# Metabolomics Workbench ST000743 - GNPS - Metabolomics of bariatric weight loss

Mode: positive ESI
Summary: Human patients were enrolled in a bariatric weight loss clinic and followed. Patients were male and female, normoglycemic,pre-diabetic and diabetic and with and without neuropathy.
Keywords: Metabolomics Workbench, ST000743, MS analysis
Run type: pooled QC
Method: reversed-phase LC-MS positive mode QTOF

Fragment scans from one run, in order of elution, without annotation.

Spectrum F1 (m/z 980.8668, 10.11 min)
# large
102.1275, 980.8627
# small
575.5020, 577.5411, 851.7083, 945.8263, 945.8740, 963.8011

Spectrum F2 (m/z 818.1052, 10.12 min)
# large
184.0730, 185.0735, 245.2180, 519.4180, 520.5526, 521.4449, 545.4639, 579.5440, 600.5027, 759.5526, 800.7723, 800.8153
# small
186.0749, 518.5033

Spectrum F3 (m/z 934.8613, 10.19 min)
# large
589.5182, 612.6084, 916.8491, 917.7703
# small
264.2684, 311.2393, 575.5001, 587.5026, 601.5244, 606.6178, 613.5231, 630.6227, 635.5080, 637.5233, 647.5051, 649.5153, 852.7142

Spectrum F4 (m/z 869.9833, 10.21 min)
# large
89.1178, 184.0735, 237.2171, 265.2682, 525.4880, 551.4932, 573.4801, 588.6017, 589.5834, 589.6229, 595.5290, 596.4817, 596.5076, 597.4749, 782.5952, 852.7622, 852.8220, 853.7549, 855.7881
# small
264.2715, 265.2912, 577.5377

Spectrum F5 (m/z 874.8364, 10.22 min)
# large
573.4886, 574.4921, 575.4988, 576.5063, 577.5098, 578.5227, 579.5259, 599.5034, 600.5074, 601.5106, 602.5239, 603.5270, 839.7424, 857.7528
# small
261.2219, 262.2250, 263.2356, 264.2399, 313.2742, 314.2770, 856.7485, 871.9877

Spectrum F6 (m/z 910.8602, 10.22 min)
# large
563.5013, 577.5182, 589.5198, 611.5046, 612.6096, 613.5145, 892.8511, 893.7626
# small
262.2525, 264.2681, 287.2382, 313.2604, 339.2888, 575.5026, 587.5036, 591.5328, 601.5195, 606.6200, 623.5019, 625.5185, 637.5204, 651.5354

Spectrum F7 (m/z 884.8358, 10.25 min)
# large
563.5056, 565.5182, 586.5927, 587.5027, 599.5049, 611.5075, 866.8343, 867.7400
# small
236.2382, 264.2688, 287.2351, 537.4877, 575.5052, 585.4835, 589.5204, 597.4876, 602.5937, 604.6072, 613.5255, 625.5237, 628.6016, 802.6906

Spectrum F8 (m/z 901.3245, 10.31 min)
# large
577.5127, 578.5221, 579.5275, 580.5301, 596.8624, 600.5109, 601.5166, 602.5240, 603.5339, 604.5417, 626.5273, 627.5278, 883.7692, 884.7766, 901.3217
# small
288.2417, 576.5119, 597.8649, 599.5062, 605.5399, 612.8885, 628.5319

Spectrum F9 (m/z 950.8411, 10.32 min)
# large
575.5044, 601.5209, 603.5337, 604.5391, 605.5423, 651.5369, 653.5524, 677.5491, 933.7925
# small
315.2698, 339.2898, 341.2955, 599.5046, 625.5189, 627.5372, 628.5389, 629.5444, 649.5128, 650.5253, 679.5635, 915.7831, 947.7866

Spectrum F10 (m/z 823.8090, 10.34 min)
# large
523.4732, 524.4770, 549.4894, 550.4922, 551.5043, 552.5082, 577.5203, 578.5243
# small
521.4565, 522.4602, 606.5541, 806.7268

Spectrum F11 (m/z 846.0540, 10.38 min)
# large
264.2681, 537.4880, 546.5647, 547.4551, 547.4798, 548.4568, 551.5129, 563.5084, 575.4941, 600.5042, 758.5462, 785.6481, 828.8017
# small
184.0745

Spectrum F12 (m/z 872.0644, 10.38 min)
# large
265.2602, 573.4947, 574.4954, 575.4794, 575.5074, 576.5071, 577.5192, 599.5042, 601.5284, 854.7654, 855.7238
# small
266.2761, 598.4866, 599.5280, 600.5146, 601.4973, 603.5587, 607.5807, 615.5912, 615.6157, 854.7023, 854.8157
